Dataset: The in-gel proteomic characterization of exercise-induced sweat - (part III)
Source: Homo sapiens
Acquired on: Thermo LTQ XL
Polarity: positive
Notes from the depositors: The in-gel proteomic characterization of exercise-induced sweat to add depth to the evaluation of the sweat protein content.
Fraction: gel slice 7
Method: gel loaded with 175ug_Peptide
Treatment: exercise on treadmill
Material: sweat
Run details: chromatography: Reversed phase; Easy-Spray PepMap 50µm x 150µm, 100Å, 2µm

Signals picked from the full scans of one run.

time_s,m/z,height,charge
500,361.890,8.2e2,-
500,555.859,8.1e2,-
500,600.865,7.6e2,-
500,907.692,7.1e2,-
500,529.832,7.1e2,-
500,457.896,6.7e2,-
500,1010.719,6.1e2,-
500,533.809,6.1e2,-
500,487.877,6.0e2,-
500,624.788,5.8e2,-
500,379.917,5.5e2,-
500,533.854,5.5e2,-
500,369.859,4.9e2,-
509,665.808,2.2e3,-
509,403.852,1.4e3,-
509,602.795,1.4e3,1
509,596.846,1.3e3,-
509,633.793,1.0e3,-
509,517.789,9.9e2,-
509,394.857,8.1e2,-
509,548.899,7.7e2,-
509,611.835,6.9e2,-
509,611.811,6.8e2,-
509,556.888,6.5e2,-
509,779.746,6.4e2,-
509,883.804,5.1e2,-
509,480.843,5.0e2,-
509,394.920,4.7e2,-
509,742.777,4.0e2,-
516,388.872,1.2e3,-
516,530.837,1.0e3,-
516,585.797,8.1e2,-
516,702.823,5.4e2,-
523,560.812,1.5e3,-
523,712.760,9.9e2,-
523,725.821,9.3e2,-
523,578.822,8.2e2,-
523,399.006,7.5e2,-
523,703.760,4.9e2,-
527,430.854,5.9e3,-
527,446.826,3.4e3,-
527,705.742,2.2e3,-
527,586.793,1.5e3,-
527,702.804,1.4e3,-
527,695.786,1.4e3,-
527,576.785,1.2e3,-
527,671.765,1.2e3,-
527,476.003,7.5e2,-
527,535.789,6.8e2,-
527,448.865,6.7e2,-
527,579.773,5.8e2,-
527,421.841,5.3e2,-
527,481.837,5.1e2,-
527,360.820,4.1e2,-
531,566.829,3.9e3,1
531,429.793,3.6e3,-
531,608.752,2.1e3,-
531,458.820,2.1e3,-
531,414.828,1.7e3,-
531,530.858,1.6e3,-
531,442.847,1.5e3,-
531,594.795,1.3e3,-
531,387.824,1.2e3,-
531,427.813,1.2e3,-
531,660.815,1.2e3,-
531,825.745,9.8e2,-
531,400.876,9.7e2,-
531,596.824,9.6e2,-
531,441.847,9.3e2,-
531,715.773,7.6e2,-
531,572.785,7.0e2,-
531,466.826,6.9e2,-
531,463.829,6.3e2,-
531,432.849,5.4e2,-
535,423.836,8.5e3,1
535,559.811,5.6e3,-
535,418.881,3.9e3,-
535,689.770,3.5e3,-
535,405.831,3.4e3,1
535,571.805,2.2e3,-
535,419.882,2.1e3,-
535,454.834,2.0e3,-
535,436.871,1.8e3,-
535,744.727,1.5e3,-
535,411.788,1.4e3,-
535,452.783,1.2e3,-
535,430.952,9.6e2,-
535,713.750,9.1e2,-
535,563.789,9.1e2,-
535,394.883,9.1e2,-
535,566.849,8.5e2,-
535,575.781,8.3e2,-
535,484.848,8.0e2,-
535,565.768,8.0e2,-
535,451.873,7.9e2,-
535,617.768,7.5e2,-
535,434.875,7.3e2,-
535,807.741,6.4e2,-
535,841.717,4.9e2,-
535,594.823,3.8e2,-
541,386.830,3.6e3,1
541,435.907,3.3e3,-
541,382.838,3.1e3,-
541,371.866,2.8e3,-
541,398.803,2.6e3,-
541,377.883,2.4e3,-
541,408.812,2.1e3,-
541,391.786,1.7e3,-
541,397.900,1.7e3,-
541,389.806,1.6e3,-
541,402.856,1.6e3,-
541,436.810,1.6e3,-
541,404.820,1.5e3,-
541,489.803,1.5e3,-
541,435.749,1.5e3,-
541,413.768,1.3e3,-
541,541.806,1.3e3,-
541,384.851,1.2e3,-
541,379.895,1.2e3,-
541,445.824,1.2e3,-
541,553.801,1.1e3,-
541,579.799,1.0e3,-
541,420.785,9.7e2,-
541,402.982,7.6e2,-
541,572.846,6.8e2,-
541,417.825,4.6e2,-
541,666.833,4.2e2,-
549,381.875,4.5e3,-
549,376.821,4.0e3,-
549,367.972,3.7e3,-
549,394.861,2.5e3,-
549,389.907,2.5e3,-
549,570.820,2.1e3,-
549,459.802,1.9e3,-
549,407.811,1.4e3,-
549,392.847,9.6e2,-
549,622.778,9.3e2,-
549,367.824,9.1e2,-
549,370.855,7.6e2,-
549,603.793,7.0e2,-
549,372.839,6.8e2,-
558,413.926,2.6e3,-
558,486.801,1.6e3,-
558,696.787,1.1e3,-
558,387.864,8.7e2,-
558,542.852,6.5e2,-
564,470.829,9.7e2,-
564,565.865,9.1e2,-
571,362.026,4.0e2,-
577,557.791,3.6e2,-
587,514.844,9.3e2,-
587,504.790,5.3e2,-
587,602.830,4.6e2,-
596,358.877,1.1e3,-
596,361.891,7.7e2,-
596,609.811,6.7e2,-
596,398.892,6.2e2,-
596,543.944,5.5e2,-
596,539.799,4.6e2,-
596,678.809,4.4e2,-
606,530.837,2.1e3,-
606,491.848,1.5e3,-
606,739.770,1.1e3,-
606,578.837,1.1e3,-
606,438.875,9.1e2,-
606,415.865,6.6e2,-
606,450.874,6.4e2,-
606,784.748,6.1e2,-
606,760.763,5.0e2,-
606,354.891,4.5e2,-
606,486.846,4.3e2,-
614,649.788,2.3e3,-
614,575.795,1.5e3,-
614,483.846,1.2e3,-
614,520.830,1.0e3,-
614,395.849,8.4e2,-
614,500.814,6.6e2,-
614,759.801,6.3e2,-
614,477.859,6.0e2,-
614,480.862,5.4e2,-
614,588.768,4.8e2,-
614,740.753,4.5e2,-
614,534.867,4.5e2,-
614,496.931,4.3e2,-
614,761.802,4.0e2,-
624,513.813,1.4e3,-
624,884.700,1.2e3,-
624,747.809,8.3e2,-
624,429.951,8.0e2,-
624,478.863,6.9e2,-
624,441.298,6.8e2,-
624,888.678,6.6e2,-
624,493.871,6.4e2,-
624,582.857,5.3e2,-
633,469.866,2.4e3,-
633,498.847,1.0e3,-
633,380.884,8.6e2,-
633,446.882,7.2e2,-
633,703.763,6.7e2,-
633,536.833,6.4e2,-
